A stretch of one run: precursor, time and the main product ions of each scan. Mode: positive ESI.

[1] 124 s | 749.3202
360.1404;1000
231.0980;841
203.1021;432
473.2240;416
259.0924;333
749.3201;290
243.1313;267
361.1403;241
602.2681;192
390.1872;182
372.1793;178
215.1381;149
232.0974;138
603.2704;120

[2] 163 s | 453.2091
120.0805;1000
177.1026;710
343.2087;305
255.1451;305
205.0984;134
175.1198;129
272.1708;98
359.1216;92
121.0835;88
173.0556;87
129.0642;61
256.1457;60
178.1045;57
288.0819;57

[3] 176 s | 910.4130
910.4126;1000
484.2402;261
258.1473;223
653.2756;176
427.1805;130
356.1446;93
169.0972;72
298.1360;64
622.0128;55
485.2451;55
259.1441;53
466.2347;52

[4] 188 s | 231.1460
121.0628;1000
111.0898;493
231.1454;251
103.0527;242
93.0685;93
91.0532;86
122.0665;63

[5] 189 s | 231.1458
121.0625;1000
111.0896;507
103.0525;274
231.1457;187
93.0683;123
91.0526;98
122.0661;61

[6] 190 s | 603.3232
169.0941;1000
337.1827;655
141.1000;644
576.3053;401
240.1304;389
408.2200;317
505.2695;297
266.1457;276
364.1965;249
448.2426;184
70.0637;156
226.1515;156
309.1899;154
577.3112;152

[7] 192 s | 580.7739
326.1656;1000
213.0828;775
185.0883;532
260.1564;507
147.0729;441
86.0950;242
439.2513;219
580.7741;189
196.0576;188
129.0998;149
298.1698;147
310.1708;136
136.0745;113
130.0484;107

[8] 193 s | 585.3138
326.1649;1000
213.0828;950
185.0885;500
260.1554;456
147.0731;436
86.0948;303
439.2473;237
196.0564;191
327.1679;179
585.3132;132
298.1707;128
130.0471;105
214.0854;100
211.1398;96

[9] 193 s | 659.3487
169.0935;1000
337.1812;932
141.0989;675
576.3041;423
448.2391;375
505.2676;346
240.1290;345
266.1449;318
408.2166;310
364.1959;289
630.3334;210
532.2828;197
448.7411;182
338.1832;175

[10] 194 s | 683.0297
169.0943;1000
337.1818;989
141.0997;636
505.2695;475
240.1304;430
266.1456;324
673.3568;302
448.2417;234
364.1974;188
338.1843;177
309.1872;174
408.2182;155
506.2728;155
448.7431;147

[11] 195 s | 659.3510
169.0944;1000
337.1818;852
141.0990;680
576.3049;447
240.1299;326
505.2681;304
448.2409;287
408.2172;285
266.1458;277
364.1961;231
630.3380;199
323.2021;149
448.7441;149
532.2852;146

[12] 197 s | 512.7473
187.1051;1000
142.0847;279
310.1737;202
129.0996;143
273.1156;133
147.1107;124
136.0742;110
169.0953;103
188.1090;102
425.2004;94
127.0854;87
172.0697;84
130.0847;73
240.1326;72

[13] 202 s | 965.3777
393.1735;1000
965.3783;415
394.1764;220
573.2103;170
508.1999;157
212.1010;150
345.1011;115
296.1219;92
376.1480;89
430.1906;66
555.2006;55
458.1860;51
509.2032;51
948.3543;48

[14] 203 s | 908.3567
393.1733;1000
908.3591;172
394.1767;169
508.2007;149
212.1006;145
288.0801;121
376.1478;90
516.1880;77
296.1217;69
509.2030;58
344.1448;43
213.0850;40
891.3389;40
279.0952;38

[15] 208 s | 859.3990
627.2574;1000
342.1272;816
740.3425;405
441.1950;392
628.2622;383
859.3983;258
528.1891;241
673.3345;232
227.1011;164
741.3449;164
413.1988;142
554.2769;135
343.1296;128
599.2632;104

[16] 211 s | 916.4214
342.1275;1000
627.2584;865
916.4218;632
684.2798;601
441.1955;548
740.3433;412
797.3625;328
628.2609;271
554.2787;225
685.2833;223
528.1898;208
413.1999;207
227.1011;202
343.1299;164

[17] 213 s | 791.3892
578.2794;1000
183.1472;583
579.2824;474
211.1430;407
186.1232;276
791.3907;255
374.2066;247
503.2454;232
368.1464;231
214.1174;225
683.3748;198
293.1117;174
584.3148;168
375.2054;149

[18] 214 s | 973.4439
684.2798;1000
973.4488;855
797.3637;688
342.1277;576
441.1952;363
685.2844;363
798.3666;311
898.4079;279
585.2112;224
554.2776;184
300.1530;157
567.2015;157
730.3575;154
457.1522;149

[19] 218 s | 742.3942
742.3993;1000
354.1647;197
315.1294;182
260.1949;168
610.3177;146
259.0901;138
494.2235;121
129.1003;114
102.0527;107
483.2086;103
628.3227;101
225.1195;97
215.1371;94
428.2120;86

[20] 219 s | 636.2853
344.1802;1000
213.0859;497
265.1161;306
213.1205;186
197.1271;184
185.0910;179
345.1834;171
136.0740;165
247.1264;134
247.1069;117
169.1327;103
70.0654;82
326.1712;76
214.0882;72

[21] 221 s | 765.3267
344.1804;1000
213.0853;287
259.0905;270
507.2434;226
345.1824;207
136.0758;180
231.0961;160
508.2487;73
247.1273;64
765.3268;62
214.0861;55
185.0904;51
376.1497;49
260.0913;43

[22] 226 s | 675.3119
675.3099;1000
631.3237;927
401.2868;442
671.8698;439
175.1175;350
632.3282;306
159.0887;235
672.3662;194
516.3098;177
344.1229;146
302.1005;141
86.0944;129
460.1801;125
169.1346;120

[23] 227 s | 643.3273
300.1910;1000
211.1432;501
183.1478;480
231.0595;175
301.1925;165
203.1394;146
344.1415;119
441.1955;102
203.0640;82
86.0972;79
197.1272;71
185.0537;68
413.2779;66
181.0945;64

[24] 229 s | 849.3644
244.0921;1000
343.1605;630
587.2289;420
216.0969;283
344.1483;278
700.3129;263
849.3640;260
472.2020;235
588.2325;122
229.1174;121
701.3170;116
245.0852;114
672.3195;96
507.2092;94

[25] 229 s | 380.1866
110.0705;1000
120.0794;348
368.1189;341
350.1080;180
86.0959;145
253.0899;134
257.1382;96
111.0731;88
225.0983;76
235.0827;69
203.0678;66
340.1221;65
285.1351;63
306.1216;63

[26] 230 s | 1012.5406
1012.5399;1000
1010.4313;32
610.3633;30
425.2327;29
1008.5427;28
794.4071;28
1008.4492;26
871.3679;25
304.1609;22
723.2881;22

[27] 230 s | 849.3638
244.0919;1000
343.1599;642
587.2250;391
216.0960;381
344.1494;367
700.3149;296
472.2029;277
849.3682;212
229.1163;164
588.2288;154
245.0758;140
701.3079;111
263.1396;104
201.1195;103

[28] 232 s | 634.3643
187.1438;1000
215.1386;547
315.2047;230
325.1867;222
183.1489;190
226.1532;152
327.2028;141
188.1453;140
129.1018;121
328.2197;120
242.1116;120
86.0966;106
211.1459;96
429.2477;88

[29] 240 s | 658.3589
658.3587;1000
143.1169;361
86.0963;298
171.1117;140
159.0914;108
215.1382;107
171.1487;95
276.1546;94
425.2409;84
187.1451;78
216.0971;76
284.1973;68
637.2532;67
407.1916;66

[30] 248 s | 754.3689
609.7981;1000
610.2972;865
120.0790;545
610.8007;351
310.1738;275
147.1102;205
136.0747;204
561.2712;155
129.1016;138
561.7786;132
310.1319;115
213.0856;104
121.0822;101
683.8394;99

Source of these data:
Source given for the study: food metagenome
Acquired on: maXis
Extract: ethanol
Material: beef
Method: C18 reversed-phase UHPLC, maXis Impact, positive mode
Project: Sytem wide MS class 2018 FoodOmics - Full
